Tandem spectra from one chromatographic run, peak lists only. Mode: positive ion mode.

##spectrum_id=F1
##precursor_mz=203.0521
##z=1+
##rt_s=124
|m/z|intensidad|
|:---|:---|
|116.0918|609|
|125.1360|238|
|126.1475|198|
|133.1747|276|
|143.0891|423|
|158.1276|639|
|160.0766|250|
|172.1595|999|
|175.0691|211|
|185.1039|962|

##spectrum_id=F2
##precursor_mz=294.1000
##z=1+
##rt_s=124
|m/z|intensidad|
|:---|:---|
|132.0891|177|
|133.0881|107|
|160.0920|999|
|161.0663|708|
|247.1498|62|
|248.1305|132|

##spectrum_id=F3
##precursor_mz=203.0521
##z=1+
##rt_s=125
|m/z|intensidad|
|:---|:---|
|86.0427|133|
|125.1430|340|
|129.1425|128|
|143.0518|635|
|145.9319|118|
|158.1562|616|
|160.1994|217|
|172.2048|999|
|175.1012|166|
|185.1592|925|

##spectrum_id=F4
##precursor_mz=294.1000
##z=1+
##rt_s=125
|m/z|intensidad|
|:---|:---|
|132.0828|188|
|133.0731|115|
|160.0747|999|
|161.0452|890|
|247.1183|58|
|248.1269|132|

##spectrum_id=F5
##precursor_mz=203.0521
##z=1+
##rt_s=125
|m/z|intensidad|
|:---|:---|
|100.0963|336|
|115.1431|172|
|116.1420|460|
|126.1183|173|
|133.1663|395|
|143.0735|531|
|158.0764|578|
|160.1627|235|
|185.0861|999|
|186.0832|331|

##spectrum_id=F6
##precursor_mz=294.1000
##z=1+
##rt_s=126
|m/z|intensidad|
|:---|:---|
|132.1117|193|
|133.0875|109|
|160.0079|999|
|161.0471|852|
|247.1435|72|
|248.1515|133|

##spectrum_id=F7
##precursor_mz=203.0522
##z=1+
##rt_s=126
|m/z|intensidad|
|:---|:---|
|100.1281|342|
|116.1187|652|
|143.1022|557|
|158.1373|405|
|159.1198|285|
|160.0634|475|
|172.0905|711|
|175.1151|589|
|185.0972|999|
|186.0505|386|

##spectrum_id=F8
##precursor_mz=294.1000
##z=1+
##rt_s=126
|m/z|intensidad|
|:---|:---|
|132.1031|178|
|133.1248|120|
|160.0915|999|
|161.0626|877|
|247.1468|62|
|248.1540|144|

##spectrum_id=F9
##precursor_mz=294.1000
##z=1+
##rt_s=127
|m/z|intensidad|
|:---|:---|
|132.1000|176|
|133.0965|103|
|160.1104|999|
|161.0627|813|
|247.1541|67|
|248.1361|125|

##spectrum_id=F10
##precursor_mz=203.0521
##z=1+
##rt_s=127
|m/z|intensidad|
|:---|:---|
|116.1096|672|
|133.1138|544|
|140.1042|189|
|143.1413|768|
|158.1100|480|
|159.0787|368|
|160.0984|421|
|172.1559|831|
|175.0328|421|
|185.1256|999|

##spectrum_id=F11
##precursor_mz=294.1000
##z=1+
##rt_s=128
|m/z|intensidad|
|:---|:---|
|132.0824|195|
|133.0737|119|
|160.0536|999|
|161.0514|900|
|247.1110|61|
|248.1189|138|

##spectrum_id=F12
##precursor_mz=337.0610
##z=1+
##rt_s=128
|m/z|intensidad|
|:---|:---|
|175.1056|222|
|203.1439|999|
|204.0391|717|
|217.0809|639|
|221.1317|112|
|233.1095|192|
|247.1266|912|
|279.1714|678|
|291.1417|106|
|293.1784|123|

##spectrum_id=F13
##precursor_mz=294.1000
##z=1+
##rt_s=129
|m/z|intensidad|
|:---|:---|
|132.0964|169|
|133.1081|85|
|160.0890|999|
|161.0772|611|
|247.1402|74|
|248.2016|100|

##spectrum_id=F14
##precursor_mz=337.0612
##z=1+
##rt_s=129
|m/z|intensidad|
|:---|:---|
|175.0879|228|
|203.1330|999|
|204.0332|716|
|217.0983|660|
|221.1053|117|
|233.1111|190|
|247.1241|902|
|279.1263|642|
|291.1425|126|
|293.1479|118|

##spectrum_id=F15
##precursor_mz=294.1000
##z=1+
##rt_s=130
|m/z|intensidad|
|:---|:---|
|132.0910|195|
|133.0748|103|
|160.0953|999|
|161.0710|859|
|247.1156|62|
|248.1291|124|

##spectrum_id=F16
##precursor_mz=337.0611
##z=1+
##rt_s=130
|m/z|intensidad|
|:---|:---|
|175.0683|219|
|203.1190|999|
|204.0410|675|
|217.0812|607|
|221.0802|127|
|233.0894|202|
|247.1038|901|
|279.1163|653|
|291.0965|124|
|293.1460|112|

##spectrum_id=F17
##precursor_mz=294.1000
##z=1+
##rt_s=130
|m/z|intensidad|
|:---|:---|
|132.0892|193|
|133.1013|100|
|160.0814|999|
|161.0453|819|
|247.1494|64|
|248.1222|115|

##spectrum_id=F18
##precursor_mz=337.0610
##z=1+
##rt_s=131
|m/z|intensidad|
|:---|:---|
|175.0712|246|
|203.0783|999|
|204.0241|722|
|217.0942|661|
|221.0995|119|
|233.0731|205|
|247.0987|873|
|279.1344|646|
|291.0995|122|
|293.1271|121|

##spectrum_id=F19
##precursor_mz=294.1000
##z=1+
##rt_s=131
|m/z|intensidad|
|:---|:---|
|132.1583|173|
|133.1365|105|
|160.1290|999|
|161.0963|782|
|247.1768|52|
|248.1843|136|

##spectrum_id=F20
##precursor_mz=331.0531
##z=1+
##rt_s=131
|m/z|intensidad|
|:---|:---|
|225.0548|104|
|269.0994|269|
|271.0730|22|
|287.1565|999|
|313.2943|20|

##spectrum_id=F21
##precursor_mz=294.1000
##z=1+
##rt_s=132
|m/z|intensidad|
|:---|:---|
|132.1110|165|
|133.1005|107|
|160.0905|999|
|161.0567|801|
|247.1490|56|
|248.1335|128|

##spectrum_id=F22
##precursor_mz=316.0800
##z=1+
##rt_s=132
|m/z|intensidad|
|:---|:---|
|138.1751|324|
|154.1453|229|
|156.1404|167|
|195.1109|173|
|211.1367|295|
|225.1765|151|
|239.1631|999|
|253.2019|303|
|256.2343|370|
|271.1842|340|

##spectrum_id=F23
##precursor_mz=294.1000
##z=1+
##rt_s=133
|m/z|intensidad|
|:---|:---|
|132.0977|179|
|133.0992|86|
|160.0750|999|
|161.0840|649|
|247.1721|72|
|248.1527|103|

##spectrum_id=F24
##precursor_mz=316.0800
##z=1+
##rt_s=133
|m/z|intensidad|
|:---|:---|
|154.1520|209|
|156.1886|158|
|195.1335|187|
|211.1369|276|
|213.1675|81|
|225.1826|153|
|239.1720|999|
|253.2202|297|
|255.2162|93|
|271.1721|308|

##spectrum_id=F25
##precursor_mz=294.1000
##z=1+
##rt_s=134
|m/z|intensidad|
|:---|:---|
|132.1170|172|
|133.1166|89|
|160.0769|999|
|161.0696|697|
|247.1628|59|
|248.1929|120|

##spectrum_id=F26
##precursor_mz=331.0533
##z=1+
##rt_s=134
|m/z|intensidad|
|:---|:---|
|225.0827|114|
|269.1106|248|
|271.1525|28|
|287.1178|999|
|287.7755|46|

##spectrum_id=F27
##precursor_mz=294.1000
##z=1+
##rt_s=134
|m/z|intensidad|
|:---|:---|
|132.1088|179|
|133.1088|93|
|160.0916|999|
|161.0739|719|
|247.1650|67|
|248.1560|117|

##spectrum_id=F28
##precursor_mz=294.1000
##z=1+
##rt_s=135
|m/z|intensidad|
|:---|:---|
|132.0581|169|
|133.0801|80|
|160.0613|999|
|161.0250|619|
|247.1342|68|
|248.1057|96|

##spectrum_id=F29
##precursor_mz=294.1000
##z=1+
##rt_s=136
|m/z|intensidad|
|:---|:---|
|132.1367|179|
|133.1418|87|
|160.1393|999|
|161.0963|699|
|247.2068|63|
|248.1991|110|

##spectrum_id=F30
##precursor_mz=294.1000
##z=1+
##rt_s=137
|m/z|intensidad|
|:---|:---|
|132.1140|165|
|133.1311|92|
|160.0961|999|
|161.0767|722|
|247.1875|73|
|248.1516|103|

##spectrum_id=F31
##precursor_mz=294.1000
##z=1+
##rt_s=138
|m/z|intensidad|
|:---|:---|
|132.1179|184|
|133.0987|97|
|160.0842|999|
|161.0621|818|
|247.1835|56|
|248.1525|117|

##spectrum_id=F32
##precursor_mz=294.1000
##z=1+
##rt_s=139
|m/z|intensidad|
|:---|:---|
|132.0763|165|
|133.0989|86|
|160.0502|999|
|161.0363|622|
|247.1317|76|
|248.0956|85|

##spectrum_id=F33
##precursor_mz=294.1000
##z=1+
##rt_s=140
|m/z|intensidad|
|:---|:---|
|132.0847|170|
|133.0863|88|
|160.0788|999|
|161.0648|693|
|247.1101|77|
|248.1346|107|

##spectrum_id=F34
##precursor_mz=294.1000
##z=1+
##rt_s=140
|m/z|intensidad|
|:---|:---|
|132.0970|190|
|133.1005|106|
|160.0794|999|
|161.0576|812|
|247.1064|61|
|248.1255|130|

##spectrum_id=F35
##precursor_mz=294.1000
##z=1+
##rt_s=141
|m/z|intensidad|
|:---|:---|
|132.0840|181|
|133.1261|108|
|160.1080|999|
|161.0774|853|
|247.1768|55|
|248.1546|134|

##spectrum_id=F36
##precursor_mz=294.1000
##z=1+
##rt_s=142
|m/z|intensidad|
|:---|:---|
|132.1055|187|
|133.0851|107|
|160.0713|999|
|161.0468|753|
|247.1674|76|
|248.1569|130|

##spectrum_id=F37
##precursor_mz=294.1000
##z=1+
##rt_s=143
|m/z|intensidad|
|:---|:---|
|132.0654|175|
|133.0840|69|
|160.0708|999|
|161.0489|599|
|247.1530|64|
|248.1427|92|

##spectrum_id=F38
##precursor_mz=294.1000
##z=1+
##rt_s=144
|m/z|intensidad|
|:---|:---|
|132.0698|179|
|133.0778|91|
|160.0719|999|
|161.0478|690|
|247.1129|66|
|248.1468|111|

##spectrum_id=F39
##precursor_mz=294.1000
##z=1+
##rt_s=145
|m/z|intensidad|
|:---|:---|
|132.0885|183|
|133.0463|71|
|160.0501|999|
|161.0411|558|
|247.0993|70|
|248.1026|89|

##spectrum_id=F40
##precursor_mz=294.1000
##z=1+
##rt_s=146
|m/z|intensidad|
|:---|:---|
|132.0847|182|
|133.0914|113|
|160.0953|999|
|161.0699|845|
|247.1626|55|
|248.1084|137|

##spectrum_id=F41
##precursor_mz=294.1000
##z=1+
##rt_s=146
|m/z|intensidad|
|:---|:---|
|132.1239|172|
|133.1124|91|
|160.0494|999|
|161.0663|679|
|247.1376|62|
|248.1390|119|

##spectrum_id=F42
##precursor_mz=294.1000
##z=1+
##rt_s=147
|m/z|intensidad|
|:---|:---|
|132.1132|181|
|133.1176|113|
|160.0768|999|
|161.0799|911|
|247.1564|63|
|248.2090|151|

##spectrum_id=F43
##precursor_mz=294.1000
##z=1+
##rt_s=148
|m/z|intensidad|
|:---|:---|
|132.1546|173|
|133.1523|105|
|160.1342|999|
|161.0953|758|
|247.1989|70|
|248.1912|117|

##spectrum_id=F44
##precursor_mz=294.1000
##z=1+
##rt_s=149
|m/z|intensidad|
|:---|:---|
|132.1381|182|
|133.1287|94|
|160.1172|999|
|161.0781|739|
|247.1735|67|
|248.1946|118|

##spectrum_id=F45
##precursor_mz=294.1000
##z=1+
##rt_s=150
|m/z|intensidad|
|:---|:---|
|132.0812|160|
|133.1071|76|
|160.0765|999|
|161.0442|608|
|247.1644|76|
|248.0811|95|

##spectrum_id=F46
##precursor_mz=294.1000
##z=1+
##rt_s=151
|m/z|intensidad|
|:---|:---|
|132.0888|176|
|133.0955|77|
|160.0924|999|
|161.0599|590|
|247.1544|70|
|248.1267|95|

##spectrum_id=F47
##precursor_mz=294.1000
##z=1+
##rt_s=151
|m/z|intensidad|
|:---|:---|
|132.0700|179|
|133.0861|83|
|160.1169|999|
|161.0567|633|
|247.1517|75|
|248.1492|90|

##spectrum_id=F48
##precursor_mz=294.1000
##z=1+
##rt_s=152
|m/z|intensidad|
|:---|:---|
|132.0838|180|
|133.0741|96|
|160.0888|999|
|161.0374|783|
|247.1244|62|
|248.1274|117|

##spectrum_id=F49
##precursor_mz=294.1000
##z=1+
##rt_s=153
|m/z|intensidad|
|:---|:---|
|132.0656|187|
|133.0876|112|
|160.0715|999|
|161.0580|785|
|247.1439|71|
|248.1316|127|

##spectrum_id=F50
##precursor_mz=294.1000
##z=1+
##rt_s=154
|m/z|intensidad|
|:---|:---|
|132.0941|178|
|133.0790|107|
|160.1007|999|
|161.0759|824|
|247.1481|63|
|248.1223|131|

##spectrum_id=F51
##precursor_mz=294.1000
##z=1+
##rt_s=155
|m/z|intensidad|
|:---|:---|
|132.1058|178|
|133.0958|77|
|160.0959|999|
|161.0503|644|
|247.1298|69|
|248.1518|94|

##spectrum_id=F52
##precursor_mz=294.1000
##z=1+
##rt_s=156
|m/z|intensidad|
|:---|:---|
|132.0950|174|
|133.0823|88|
|160.0680|999|
|161.0334|644|
|247.1157|67|
|248.1320|106|

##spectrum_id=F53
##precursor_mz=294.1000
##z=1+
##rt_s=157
|m/z|intensidad|
|:---|:---|
|132.0828|177|
|133.0963|82|
|160.0648|999|
|161.0630|603|
|247.1328|70|
|248.1401|98|

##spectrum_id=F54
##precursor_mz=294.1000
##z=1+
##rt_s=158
|m/z|intensidad|
|:---|:---|
|132.0885|187|
|133.0822|103|
|160.0492|999|
|161.0482|781|
|247.1343|66|
|248.1482|114|

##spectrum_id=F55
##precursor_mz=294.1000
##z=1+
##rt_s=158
|m/z|intensidad|
|:---|:---|
|132.0841|179|
|133.0949|99|
|160.0767|999|
|161.0556|724|
|247.0922|59|
|248.1165|122|

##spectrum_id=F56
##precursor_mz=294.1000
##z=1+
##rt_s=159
|m/z|intensidad|
|:---|:---|
|132.1093|171|
|133.0961|88|
|160.1051|999|
|161.0723|725|
|247.1280|56|
|248.1400|108|

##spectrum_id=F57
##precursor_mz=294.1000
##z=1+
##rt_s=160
|m/z|intensidad|
|:---|:---|
|132.1060|181|
|133.1192|85|
|160.0729|999|
|161.0830|601|
|247.1750|64|
|248.1840|93|

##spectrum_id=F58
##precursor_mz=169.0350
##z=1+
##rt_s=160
|m/z|intensidad|
|:---|:---|
|123.1209|68|
|125.1624|39|
|127.1074|37|
|137.1483|33|
|141.0762|999|
|142.0060|33|
|151.1144|146|
|152.0417|407|

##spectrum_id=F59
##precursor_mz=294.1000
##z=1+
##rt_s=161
|m/z|intensidad|
|:---|:---|
|132.0945|181|
|133.0835|74|
|160.0837|999|
|161.0570|645|
|247.1307|65|
|248.1347|96|

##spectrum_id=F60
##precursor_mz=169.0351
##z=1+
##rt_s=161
|m/z|intensidad|
|:---|:---|
|109.0569|38|
|123.1566|56|
|126.0087|87|
|127.0944|40|
|137.0612|33|
|141.0233|999|
|142.0571|32|
|151.2003|161|
|151.9952|314|

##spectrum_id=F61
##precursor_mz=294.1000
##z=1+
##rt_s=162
|m/z|intensidad|
|:---|:---|
|132.0940|183|
|133.0961|65|
|160.0714|999|
|161.0626|532|
|247.1231|80|
|248.1630|89|

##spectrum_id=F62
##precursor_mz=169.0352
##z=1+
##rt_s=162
|m/z|intensidad|
|:---|:---|
|109.0892|31|
|123.1491|53|
|125.0958|28|
|126.0988|68|
|127.0653|29|
|136.9982|31|
|141.0132|999|
|142.1027|27|
|151.0697|137|
|152.0093|364|

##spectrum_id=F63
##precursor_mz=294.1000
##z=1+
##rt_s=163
|m/z|intensidad|
|:---|:---|
|132.0833|188|
|133.0669|107|
|160.0819|999|
|161.0337|797|
|247.1250|49|
|248.1040|132|

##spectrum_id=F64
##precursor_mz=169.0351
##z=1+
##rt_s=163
|m/z|intensidad|
|:---|:---|
|109.0874|24|
|123.1570|61|
|125.1355|26|
|126.1485|77|
|127.0583|32|
|137.0173|21|
|141.0560|999|
|142.0519|32|
|151.1042|159|
|152.0063|387|

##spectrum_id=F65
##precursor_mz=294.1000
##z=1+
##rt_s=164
|m/z|intensidad|
|:---|:---|
|132.1227|170|
|133.1191|63|
|160.0724|999|
|161.0825|548|
|247.1521|64|
|248.1522|89|

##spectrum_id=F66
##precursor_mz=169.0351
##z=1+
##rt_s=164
|m/z|intensidad|
|:---|:---|
|109.1030|22|
|123.1111|37|
|125.0988|22|
|126.0768|57|
|127.1273|33|
|137.0165|30|
|141.0756|999|
|142.1481|27|
|151.1212|119|
|152.0147|324|

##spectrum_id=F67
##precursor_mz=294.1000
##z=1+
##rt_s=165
|m/z|intensidad|
|:---|:---|
|132.0977|183|
|133.0865|95|
|160.0993|999|
|161.0710|734|
|247.1105|57|
|248.1368|111|

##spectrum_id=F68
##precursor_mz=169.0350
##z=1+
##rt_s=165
|m/z|intensidad|
|:---|:---|
|109.1352|27|
|123.1293|40|
|126.0700|87|
|127.0616|29|
|137.1465|22|
|141.0536|999|
|142.1068|31|
|151.0769|112|
|152.0205|335|

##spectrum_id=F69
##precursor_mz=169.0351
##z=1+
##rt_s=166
|m/z|intensidad|
|:---|:---|
|109.0768|28|
|123.1074|51|
|125.0909|30|
|126.0137|83|
|127.0924|29|
|141.0307|999|
|142.1082|25|
|151.1258|122|
|151.9980|368|

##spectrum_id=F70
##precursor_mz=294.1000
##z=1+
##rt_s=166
|m/z|intensidad|
|:---|:---|
|132.0806|184|
|133.0930|87|
|160.0486|999|
|161.0404|657|
|247.1354|75|
|248.1336|103|

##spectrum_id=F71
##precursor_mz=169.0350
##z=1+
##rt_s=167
|m/z|intensidad|
|:---|:---|
|109.0722|32|
|123.0779|34|
|125.0751|33|
|126.0205|66|
|127.1215|25|
|136.9903|21|
|141.0168|999|
|151.0657|116|
|151.9950|332|

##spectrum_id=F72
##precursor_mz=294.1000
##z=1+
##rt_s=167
|m/z|intensidad|
|:---|:---|
|132.0900|193|
|133.1270|67|
|160.0718|999|
|161.0491|499|
|247.1533|70|
|248.1838|77|

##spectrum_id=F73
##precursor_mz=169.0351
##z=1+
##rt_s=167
|m/z|intensidad|
|:---|:---|
|123.1171|34|
|125.1569|27|
|126.0652|81|
|127.0873|30|
|141.0536|999|
|151.0775|130|
|152.0398|330|

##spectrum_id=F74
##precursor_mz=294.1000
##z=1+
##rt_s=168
|m/z|intensidad|
|:---|:---|
|132.1341|180|
|133.1180|102|
|160.0939|999|
|161.0984|746|
|247.1886|65|
|248.1444|118|

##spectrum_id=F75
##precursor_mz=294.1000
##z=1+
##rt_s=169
|m/z|intensidad|
|:---|:---|
|132.0962|171|
|133.1064|74|
|160.0885|999|
|161.0653|620|
|247.1585|81|
|248.1372|93|

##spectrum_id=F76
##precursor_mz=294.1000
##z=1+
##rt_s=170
|m/z|intensidad|
|:---|:---|
|132.0708|175|
|133.0768|63|
|160.0367|999|
|161.0512|517|
|247.1341|83|
|248.1164|83|

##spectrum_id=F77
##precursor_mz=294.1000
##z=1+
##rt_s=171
|m/z|intensidad|
|:---|:---|
|132.1382|180|
|133.1227|77|
|160.0734|999|
|161.0735|639|
|247.1404|69|
|248.1175|99|

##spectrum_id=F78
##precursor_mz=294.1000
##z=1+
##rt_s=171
|m/z|intensidad|
|:---|:---|
|132.1047|170|
|133.1127|72|
|160.1008|999|
|161.0703|461|
|247.1443|77|
|248.1485|72|

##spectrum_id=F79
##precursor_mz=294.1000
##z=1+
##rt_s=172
|m/z|intensidad|
|:---|:---|
|132.1107|179|
|133.1004|102|
|160.0925|999|
|161.0571|765|
|247.1364|63|
|248.1299|135|

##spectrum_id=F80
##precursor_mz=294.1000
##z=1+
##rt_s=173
|m/z|intensidad|
|:---|:---|
|132.1114|189|
|133.0760|104|
|160.0900|999|
|161.0571|793|
|247.1238|58|
|248.1440|118|

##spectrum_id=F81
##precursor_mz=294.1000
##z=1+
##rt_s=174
|m/z|intensidad|
|:---|:---|
|132.1188|179|
|133.0959|96|
|160.0923|999|
|161.0591|760|
|247.1591|65|
|248.1680|127|

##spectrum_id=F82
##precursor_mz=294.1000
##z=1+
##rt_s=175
|m/z|intensidad|
|:---|:---|
|132.1047|171|
|133.1049|90|
|160.1123|999|
|161.0927|706|
|247.1459|62|
|248.1553|100|

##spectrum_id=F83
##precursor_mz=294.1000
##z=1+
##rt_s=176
|m/z|intensidad|
|:---|:---|
|132.1138|179|
|133.1036|100|
|160.0758|999|
|161.0740|711|
|247.1138|56|
|248.1689|108|

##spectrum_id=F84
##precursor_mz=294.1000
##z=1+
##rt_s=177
|m/z|intensidad|
|:---|:---|
|132.0628|175|
|133.0836|86|
|160.0855|999|
|161.0414|671|
|247.1314|62|
|248.1457|107|

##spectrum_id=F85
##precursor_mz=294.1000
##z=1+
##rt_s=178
|m/z|intensidad|
|:---|:---|
|132.1154|182|
|133.0891|96|
|160.0720|999|
|161.0595|703|
|247.1323|58|
|248.1389|112|

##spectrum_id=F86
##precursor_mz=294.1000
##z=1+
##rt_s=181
|m/z|intensidad|
|:---|:---|
|132.1203|169|
|133.1257|120|
|160.1242|999|
|161.0732|910|
|247.1734|61|
|248.1458|138|

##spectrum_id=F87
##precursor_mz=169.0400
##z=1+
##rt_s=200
|m/z|intensidad|
|:---|:---|
|126.0308|105|
|141.0641|999|
|142.1396|35|
|151.1039|48|
|152.0306|341|
|153.0995|21|

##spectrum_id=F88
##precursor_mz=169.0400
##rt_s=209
|m/z|intensidad|
|:---|:---|
|109.0962|28|
|123.1010|48|
|125.0975|33|
|127.0326|36|
|137.1200|29|
|141.0373|999|
|142.0311|28|
|151.0435|126|
|151.9928|324|

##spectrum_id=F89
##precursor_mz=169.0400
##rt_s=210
|m/z|intensidad|
|:---|:---|
|109.1180|33|
|123.1357|47|
|125.1346|34|
|126.0909|66|
|127.0320|30|
|137.0692|27|
|141.0483|999|
|142.0492|44|
|151.0643|116|
|152.0146|339|

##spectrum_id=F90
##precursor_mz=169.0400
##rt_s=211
|m/z|intensidad|
|:---|:---|
|109.1321|48|
|125.0714|56|
|127.1337|53|
|141.1123|999|
|142.0692|43|
|151.1622|203|
|152.0518|300|

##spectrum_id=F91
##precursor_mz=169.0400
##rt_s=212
|m/z|intensidad|
|:---|:---|
|109.1419|59|
|123.1241|115|
|125.0527|71|
|126.1211|78|
|127.1114|66|
|137.0855|46|
|141.0465|999|
|141.9901|34|
|151.0837|256|
|151.9984|353|

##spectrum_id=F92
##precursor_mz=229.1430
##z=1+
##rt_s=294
|m/z|intensidad|
|:---|:---|
|111.1182|55|
|129.1010|363|
|141.1047|35|
|142.1018|114|
|147.0789|411|
|193.1183|127|
|211.1393|999|

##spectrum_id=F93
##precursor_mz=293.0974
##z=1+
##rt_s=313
|m/z|intensidad|
|:---|:---|
|114.1390|33|
|132.1407|999|
|134.1148|34|
|247.1603|664|
|249.0617|62|
|275.1863|57|

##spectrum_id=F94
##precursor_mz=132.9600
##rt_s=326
|m/z|intensidad|
|:---|:---|
|87.1162|270|
|88.0476|86|
|89.0080|999|
|90.0128|32|
|91.0592|49|
|97.0815|58|
|101.0700|75|
|105.0706|165|
|115.0421|151|

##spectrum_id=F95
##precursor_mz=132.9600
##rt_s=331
|m/z|intensidad|
|:---|:---|
|73.0966|29|
|86.1197|247|
|87.1184|253|
|88.0845|81|
|89.0089|999|
|90.1265|38|
|91.0755|52|
|101.0863|77|
|105.1089|127|
|115.0387|133|

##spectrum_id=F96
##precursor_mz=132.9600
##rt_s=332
|m/z|intensidad|
|:---|:---|
|73.0903|26|
|87.1030|266|
|88.0441|90|
|89.0058|999|
|90.1268|35|
|91.1013|49|
|97.0559|65|
|101.0650|72|
|105.0571|174|
|114.9933|177|

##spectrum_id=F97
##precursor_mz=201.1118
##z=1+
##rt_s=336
|m/z|intensidad|
|:---|:---|
|111.1089|308|
|129.1136|999|
|147.0744|69|
|153.1540|22|
|157.0871|28|
|165.1407|21|
|169.0306|69|
|173.1068|22|
|183.1159|986|
|184.9968|26|

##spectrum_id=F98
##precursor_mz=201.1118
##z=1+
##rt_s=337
|m/z|intensidad|
|:---|:---|
|101.1158|44|
|111.1120|304|
|129.1088|995|
|147.1084|65|
|153.1285|21|
|155.0797|27|
|165.1252|27|
|169.0191|58|
|183.1332|999|

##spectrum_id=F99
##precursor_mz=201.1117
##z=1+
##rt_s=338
|m/z|intensidad|
|:---|:---|
|101.0845|41|
|111.0945|290|
|129.0568|988|
|147.0599|76|
|155.1209|23|
|165.0849|29|
|168.9842|51|
|183.0972|999|

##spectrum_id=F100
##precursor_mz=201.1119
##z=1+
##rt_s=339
|m/z|intensidad|
|:---|:---|
|101.0909|42|
|111.1112|289|
|129.1065|972|
|147.0627|69|
|155.0750|32|
|165.0965|26|
|168.9865|58|
|183.1143|999|

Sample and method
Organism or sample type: Homo sapiens
Acquired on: LTQ Orbitrap Velos (Thermo Scientific)
Preparation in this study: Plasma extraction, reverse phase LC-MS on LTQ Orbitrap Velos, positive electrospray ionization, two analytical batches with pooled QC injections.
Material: maternal plasma
Title: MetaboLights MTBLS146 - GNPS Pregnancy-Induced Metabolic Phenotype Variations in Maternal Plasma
